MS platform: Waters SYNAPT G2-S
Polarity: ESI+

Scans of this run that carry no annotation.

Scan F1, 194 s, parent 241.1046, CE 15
171.952:999 183.878:862 170.178:848 121.132:807 220.966:807 62.922:779 210.944:725 131.875:712 161.981:712 225.057:657

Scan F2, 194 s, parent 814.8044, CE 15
814.815:999 792.793:445 814.794:443 808.003:380 808.194:303 811.464:293 810.587:284 744.132:253 544.791:222 662.859:219

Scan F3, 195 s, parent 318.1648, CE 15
305.724:999 232.829:799 259.150:799 274.062:799 181.015:742 280.849:742 145.154:714 209.872:714 266.848:714 230.253:654

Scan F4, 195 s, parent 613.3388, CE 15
613.336:999 378.816:588 466.982:344 323.914:317 433.985:317 438.271:299 288.063:290 358.077:290 137.063:280 258.915:271

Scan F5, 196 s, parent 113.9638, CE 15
74.060:999

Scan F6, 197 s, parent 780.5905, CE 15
780.591:999 776.997:220 773.726:188 459.759:182 266.111:122 777.180:108 697.759:105 775.899:99 729.943:94 624.306:93

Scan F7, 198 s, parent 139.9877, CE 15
72.903:999 107.023:856 98.961:761

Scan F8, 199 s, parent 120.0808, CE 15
108.365:999 108.392:510 68.836:291

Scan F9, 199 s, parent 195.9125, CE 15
146.004:999 71.942:589 72.937:589 71.931:553 116.951:500 115.965:375 155.087:375 110.069:354 113.964:337 114.965:314

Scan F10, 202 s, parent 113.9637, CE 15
101.017:999 63.034:878 87.005:484 107.044:454 102.047:424 102.879:424

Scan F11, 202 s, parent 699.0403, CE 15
699.039:999 227.176:750 389.158:736 183.151:710 249.127:670 440.422:643 249.065:589 470.338:589 502.680:589 343.181:576

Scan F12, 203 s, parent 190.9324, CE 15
168.924:999 146.062:633 179.087:563 134.894:421 172.957:352 107.067:320 60.986:267 128.048:267 149.007:267

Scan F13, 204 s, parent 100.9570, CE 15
92.785:999

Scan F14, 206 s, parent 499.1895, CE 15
499.190:999 463.213:32 424.081:27 201.113:25 278.285:25 380.774:23 325.743:21 451.934:20 242.842:19 269.966:19

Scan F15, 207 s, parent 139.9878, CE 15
74.851:999 98.960:758 99.124:637 95.023:536

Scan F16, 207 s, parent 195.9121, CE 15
152.983:999 72.934:738 140.978:735 136.050:695 126.968:511 84.961:461 120.952:429 139.889:429 113.965:388 138.950:382

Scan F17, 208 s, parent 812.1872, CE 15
229.740:999 783.050:531 724.485:521 541.439:457 541.245:393 459.206:361 599.613:340 801.481:340 708.783:330 804.509:330

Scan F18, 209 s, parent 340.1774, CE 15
340.175:999 301.321:661 233.968:580 315.926:470 225.834:463 253.884:426 242.174:419 132.905:382 136.063:375 238.028:367

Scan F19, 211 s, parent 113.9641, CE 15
90.047:999

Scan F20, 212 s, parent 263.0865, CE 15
156.888:999 249.747:530 184.882:521 183.859:362 146.897:310 175.120:310 225.877:274 133.909:268 132.902:265 169.937:256

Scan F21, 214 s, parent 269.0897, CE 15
163.937:999 119.060:677 84.097:622 72.978:516 258.166:505 58.988:494 79.947:494 251.014:494 259.838:494 246.047:483

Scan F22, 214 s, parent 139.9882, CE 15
98.961:999 98.983:508 107.666:493 128.064:413

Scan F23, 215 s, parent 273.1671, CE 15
273.168:999 128.874:267 154.891:185 155.903:120 152.954:117 187.981:105 180.079:94 146.919:91 171.035:91 213.871:76

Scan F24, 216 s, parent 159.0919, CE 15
119.961:999 136.024:979

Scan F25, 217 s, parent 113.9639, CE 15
102.141:999 99.861:765 105.133:765 60.055:681 93.051:593 62.094:405 81.963:297 82.030:297 110.874:297 80.980:281

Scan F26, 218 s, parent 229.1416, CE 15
150.914:999 229.141:828 214.121:500 132.905:472 180.011:366 188.931:366 209.830:341 128.921:302 157.043:292 161.081:292

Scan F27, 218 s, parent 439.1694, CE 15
439.168:999 114.981:368 211.246:237 376.758:96 403.191:89 419.009:80 274.908:77 328.832:70 290.757:59 294.778:56

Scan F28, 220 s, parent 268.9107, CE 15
253.118:999 195.098:853 251.070:812 257.889:812 154.122:583 155.862:562 208.870:541 246.900:500 171.871:479 197.893:458

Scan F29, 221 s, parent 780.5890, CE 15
401.193:999 625.712:806 662.329:715 641.303:704 344.170:681 768.918:670 482.258:624 520.236:511 604.633:431 268.177:375

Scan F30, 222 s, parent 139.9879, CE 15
83.042:999 88.040:738 90.890:707 117.120:584 91.060:569 96.121:492 113.850:476 100.019:400 128.168:396 113.088:390

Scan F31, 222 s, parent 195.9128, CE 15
118.920:999 72.937:939 115.966:914 180.982:772 156.894:710 107.061:686 132.902:459 172.925:438 112.967:418 113.962:418

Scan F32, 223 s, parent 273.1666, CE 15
273.169:999 130.065:396 159.095:283 198.900:205 149.031:175 173.865:170 135.067:154 132.083:144 191.998:139 189.934:134

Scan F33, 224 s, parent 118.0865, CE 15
118.087:999

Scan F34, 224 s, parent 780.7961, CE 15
775.064:999 711.726:746 629.763:710 360.117:686 755.814:686 563.766:650 419.708:626 652.335:626 652.030:554 258.208:518

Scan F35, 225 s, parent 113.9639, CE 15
60.046:999 106.964:877 69.963:755 94.901:555 104.987:487 60.019:451 109.872:406 73.921:389

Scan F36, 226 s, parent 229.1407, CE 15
229.140:999 149.909:840 97.975:782 158.171:782 148.908:680 165.199:594 169.078:565 181.230:478 149.071:463 96.941:431

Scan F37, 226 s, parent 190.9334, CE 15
151.098:999 135.044:922 150.030:922 110.963:768 132.902:748 144.918:666 118.923:487 72.020:460 132.906:405 130.896:384

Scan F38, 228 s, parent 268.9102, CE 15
170.904:999 241.053:848 228.891:773 155.860:735 212.872:584 211.052:528 109.970:509 111.999:490 140.071:452 167.932:434

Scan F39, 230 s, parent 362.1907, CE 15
362.194:999 259.889:630 266.014:621 132.905:585 132.925:522 262.859:522 262.821:441 76.921:432 287.726:396 293.853:387

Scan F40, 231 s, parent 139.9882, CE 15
98.962:999 60.987:877 102.956:633 72.902:487 98.983:463

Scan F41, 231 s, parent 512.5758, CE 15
392.098:999 120.084:804 497.773:562 129.002:539 129.101:539 179.816:494 463.540:482 335.129:448 167.086:390 321.166:368

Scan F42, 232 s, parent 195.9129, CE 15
138.964:999 116.975:784 72.937:538 138.953:476 120.953:461 114.974:348 113.963:230

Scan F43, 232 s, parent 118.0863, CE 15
118.086:999

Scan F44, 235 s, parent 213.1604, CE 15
176.969:999 89.933:749 97.970:636 175.804:522 92.906:431 131.929:431 132.907:431 157.891:409 89.965:318

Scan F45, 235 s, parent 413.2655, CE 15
132.082:999 396.118:611 413.262:578 221.071:541 204.837:513 187.148:486 170.060:472 254.098:444 281.826:430 312.175:416

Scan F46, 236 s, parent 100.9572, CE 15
51.447:999

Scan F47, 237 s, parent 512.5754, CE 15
101.013:999 335.839:888 311.179:810 73.094:766 84.081:766 86.096:766 297.022:766 349.829:755 245.845:699 269.328:688

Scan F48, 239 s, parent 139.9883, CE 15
73.023:999 97.962:493 98.962:374 100.955:333 84.945:304 101.956:275

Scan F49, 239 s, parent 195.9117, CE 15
138.965:999 113.965:579 72.937:536 120.953:463 134.942:400 108.051:389 180.079:358 93.975:337 74.096:326 115.963:294

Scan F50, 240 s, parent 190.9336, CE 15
134.013:999 150.920:841 150.914:726 133.018:681 135.045:636 132.902:590 163.116:500 102.949:340

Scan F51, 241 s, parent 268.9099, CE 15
72.936:999 182.935:847 182.940:548 254.938:486 169.858:389 134.901:375 172.888:333 161.880:278 144.994:247 157.874:236

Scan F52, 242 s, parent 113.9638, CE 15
88.044:999 67.940:710 89.104:577 91.053:422 63.902:411 87.073:400 68.060:355 58.034:333 105.960:333

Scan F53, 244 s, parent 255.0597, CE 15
198.931:999 180.917:583 167.035:456 174.865:408 213.114:208 121.105:200 130.087:200 246.973:184 70.930:176 234.045:168

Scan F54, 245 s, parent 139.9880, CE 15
57.992:999 101.875:867 93.111:772 108.071:659 107.124:622 131.039:622 133.164:603 98.961:584 123.942:584 113.134:547

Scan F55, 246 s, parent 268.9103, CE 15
246.825:999 166.935:641 186.943:567 212.831:407 158.192:382 228.896:382 128.871:358 156.888:333 133.067:321 198.931:308

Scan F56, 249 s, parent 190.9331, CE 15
175.918:999 107.960:768 156.884:615 173.921:519 110.976:454 107.051:403 132.969:288

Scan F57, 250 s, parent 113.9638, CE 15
57.033:999 69.010:732 110.889:633 70.930:436 69.031:366 73.074:352 76.035:338 94.913:253 86.962:239 95.975:239

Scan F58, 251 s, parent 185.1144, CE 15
82.944:999 161.934:864 168.814:768 146.895:653 141.982:480 104.951:403 96.959:384 100.957:384 172.109:379 84.961:307

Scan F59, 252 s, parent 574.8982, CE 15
496.826:999 447.146:910 531.837:888 302.848:777 507.282:755 522.975:755 129.103:688 241.813:666 265.900:666 159.093:621

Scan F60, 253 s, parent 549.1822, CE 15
549.182:999 513.207:190 477.236:50 515.208:39 514.210:36 331.172:35 74.985:27 299.343:19 482.564:17 112.144:16

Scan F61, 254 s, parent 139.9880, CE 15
100.959:999 98.961:855 110.654:643 109.076:626

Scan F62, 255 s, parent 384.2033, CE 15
342.809:999 278.809:630 269.339:561 366.115:534 307.853:520 135.942:493 164.936:493 171.076:356 344.089:356 379.141:356

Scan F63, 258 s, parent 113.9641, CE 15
75.013:999 60.916:623 93.019:545 79.943:428 109.863:363 98.867:324 103.093:272 90.881:246 81.029:218 107.069:208

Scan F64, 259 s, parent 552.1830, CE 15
552.184:999 271.115:132 241.946:124 460.906:97 515.201:80 513.207:73 508.951:68 438.487:66 471.897:66 514.208:62

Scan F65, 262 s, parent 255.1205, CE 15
112.099:999 58.048:953 180.920:931 104.946:801 217.070:685 236.030:651 192.117:569 146.913:558 201.240:523 243.832:511

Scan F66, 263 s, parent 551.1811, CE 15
551.182:999 373.791:35 513.206:34 350.137:32 509.254:31 294.334:30 495.433:28 514.202:25 515.212:23 331.175:22

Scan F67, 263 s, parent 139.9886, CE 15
98.962:999 64.259:280 98.983:182

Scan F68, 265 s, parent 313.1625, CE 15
313.162:999 61.092:46 121.853:41 254.191:41 216.079:38 165.072:38 271.921:38 199.956:36 78.891:34 273.335:34

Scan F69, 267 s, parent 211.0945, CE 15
139.077:999 170.991:806 171.084:564 185.038:564 124.990:500 195.028:483 177.047:467 118.978:451 122.973:326 169.901:306

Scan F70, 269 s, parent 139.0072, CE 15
96.961:999 74.096:916 98.961:829 100.959:829

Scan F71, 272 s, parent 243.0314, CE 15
156.890:999 147.015:500 190.916:500 202.084:486 138.163:458 101.977:416 130.899:361 160.883:347 104.963:305 128.910:278

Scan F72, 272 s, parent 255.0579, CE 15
72.937:999 180.918:823 172.913:764 184.956:764 198.933:725 132.902:490 133.911:490 149.908:490 163.951:490 216.944:490

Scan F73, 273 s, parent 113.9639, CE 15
82.004:999 108.896:999 63.991:992 68.084:930 100.919:895 61.953:861 79.951:861 74.040:758 89.087:758 62.913:675

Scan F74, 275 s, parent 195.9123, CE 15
113.966:999 151.057:637 110.974:615 85.030:560 81.070:340 72.940:230 74.936:209 70.053:183 135.045:165

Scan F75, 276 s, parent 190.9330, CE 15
165.073:999 135.044:581 176.902:581 160.912:507 123.954:388 150.103:343 130.969:268 146.061:239 79.053:224

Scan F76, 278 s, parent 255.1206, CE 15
255.121:999 205.252:567 195.915:557 162.862:547 122.884:538 77.101:519 175.919:432 95.035:423 252.078:423 250.824:421

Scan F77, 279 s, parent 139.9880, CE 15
53.207:999 92.473:708 103.282:418 53.141:278 100.957:240 53.720:228

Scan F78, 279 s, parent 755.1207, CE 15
742.089:999 753.035:745 429.478:614 459.114:482 665.234:473 294.957:430 336.175:394 638.762:394 579.242:377 703.476:350

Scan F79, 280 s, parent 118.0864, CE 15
118.084:999 79.216:253 90.574:224

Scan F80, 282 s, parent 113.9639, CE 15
83.922:999 77.979:856 108.944:781 60.940:761 104.059:595 83.987:547 96.993:547 60.964:523 80.976:451 106.883:404

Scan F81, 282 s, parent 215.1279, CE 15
156.942:999 112.059:774 91.054:699 132.007:674 152.047:649 182.976:649 132.957:549 97.066:524 130.066:524 136.930:450

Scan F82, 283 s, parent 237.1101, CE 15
132.905:999 133.913:801 150.914:386 167.921:287 149.906:282 156.892:264 136.894:170 74.928:157 172.915:148 195.915:143

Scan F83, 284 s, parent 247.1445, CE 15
149.907:999 167.860:367 132.907:305 148.913:247 132.902:215 150.914:168 190.934:162 133.904:150 167.915:141 68.965:132

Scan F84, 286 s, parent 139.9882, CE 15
114.916:999 111.855:928 105.073:785 102.013:738 70.954:690 99.910:690 118.838:686 115.850:666 72.074:619 127.844:595

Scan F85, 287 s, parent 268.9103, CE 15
210.884:999 180.922:934 201.908:770 167.913:720 169.021:672 192.870:622 209.938:573 267.267:573 260.170:540 198.933:491

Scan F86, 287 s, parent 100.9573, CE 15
97.497:999

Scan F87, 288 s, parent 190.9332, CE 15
107.048:999 152.904:456 120.929:423 163.088:380 171.925:304 133.171:206 116.931:152

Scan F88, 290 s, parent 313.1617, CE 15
313.164:999 206.970:148 106.982:137 282.807:137 50.904:120 148.974:114 303.837:107 204.145:103 162.067:101 60.904:100

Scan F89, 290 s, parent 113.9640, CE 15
97.071:999

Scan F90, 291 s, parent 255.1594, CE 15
95.085:999 132.902:630 140.916:528 149.905:519 133.914:466 198.932:426 151.922:413 228.230:373 215.887:360 172.862:333

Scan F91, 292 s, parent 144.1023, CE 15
77.038:999 62.006:847 144.101:653

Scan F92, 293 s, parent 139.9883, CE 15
85.975:999 121.005:999 93.918:938 98.963:772 74.912:754 83.924:510 60.960:469 97.112:449 86.028:428 95.894:428

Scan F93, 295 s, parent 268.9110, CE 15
62.025:999 182.856:619 211.933:587 107.081:539 209.945:507 210.882:495 98.974:412 190.934:412 205.874:396 225.864:365

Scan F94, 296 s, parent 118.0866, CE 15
118.085:999

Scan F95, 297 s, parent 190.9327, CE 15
150.038:999 135.044:519 107.931:480 134.897:478 107.048:440 175.921:440 129.988:380

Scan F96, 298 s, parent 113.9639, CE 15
54.979:999 96.879:841 105.983:789 84.068:710 91.936:579 96.940:552 84.120:500 108.006:473 96.996:421

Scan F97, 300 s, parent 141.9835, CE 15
132.725:999 102.011:492 115.053:447

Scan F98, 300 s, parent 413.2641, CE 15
413.265:999 301.140:509 343.822:351 357.806:200 244.886:176 310.947:176 282.799:170 249.833:157 270.797:151 317.280:151

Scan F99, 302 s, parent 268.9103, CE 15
149.909:999 187.104:614 157.890:561 132.908:508 183.187:508 136.923:491 137.946:491 186.885:488 162.867:438 185.042:438

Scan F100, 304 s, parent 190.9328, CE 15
150.917:999 132.907:903 110.133:634 107.049:535 128.064:519 170.912:519 133.014:288 146.049:288

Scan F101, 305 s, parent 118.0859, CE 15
115.615:999 118.088:473 118.084:348

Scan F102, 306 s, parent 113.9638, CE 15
107.023:999 72.886:745 80.889:555 95.991:555 52.011:460 103.126:317 64.945:270 80.939:238 81.989:238

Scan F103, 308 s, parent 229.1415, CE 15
132.904:999 150.914:295 157.095:287 167.918:234 153.958:166 148.906:136 128.913:121 130.896:121 116.931:106 150.909:99

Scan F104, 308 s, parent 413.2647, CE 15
75.974:999 413.260:863 121.968:785 274.795:785 318.002:785 283.817:749 300.221:731 213.822:589 401.229:589 349.240:535

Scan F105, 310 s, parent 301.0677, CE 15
209.875:999 229.142:530 130.872:515 231.945:500 109.955:484 228.179:469 208.875:439 222.097:439 223.799:439 245.895:424

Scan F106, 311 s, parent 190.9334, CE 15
152.019:999 135.045:497 107.050:402 132.907:236 171.940:225 152.015:198

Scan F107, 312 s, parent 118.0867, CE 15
118.086:999

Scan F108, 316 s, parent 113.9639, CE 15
58.682:999 61.097:946

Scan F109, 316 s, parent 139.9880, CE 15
98.961:999 110.062:322 102.015:139 75.083:103

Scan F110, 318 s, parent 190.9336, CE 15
135.043:999 111.013:868 72.937:841 107.051:815 132.904:789 108.978:683 87.986:552 134.943:394 134.172:368

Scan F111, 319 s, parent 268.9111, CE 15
132.904:999 190.937:599 72.937:586 214.831:506 200.028:466 146.913:413 167.086:373 174.881:333 210.170:306 214.841:293

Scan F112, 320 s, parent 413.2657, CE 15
260.157:999 174.876:896 413.268:861 388.090:723 171.860:689 248.830:637 253.820:637 300.182:603 190.055:586 181.062:500

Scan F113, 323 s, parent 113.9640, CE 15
66.347:999

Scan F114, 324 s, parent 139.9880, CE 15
98.962:999 82.013:777 56.934:311

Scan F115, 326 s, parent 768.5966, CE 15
382.668:999 757.605:949 562.821:859 675.311:850 758.449:660 479.959:603 398.435:586 746.829:553 376.259:528 752.583:520

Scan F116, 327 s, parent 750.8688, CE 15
277.713:999 717.345:528 596.824:503 748.324:463 381.134:439 310.753:357 620.832:300 159.090:292 503.738:268 638.281:252

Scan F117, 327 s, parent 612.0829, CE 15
605.781:999 559.935:753 570.250:676 84.047:661 341.115:630 274.953:615 601.998:615 231.043:599 444.673:599 110.069:569

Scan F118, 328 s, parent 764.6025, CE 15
608.743:999 760.347:713 601.271:419 228.123:360 647.333:360 731.598:353 760.849:345 151.019:309 283.141:294 328.111:294
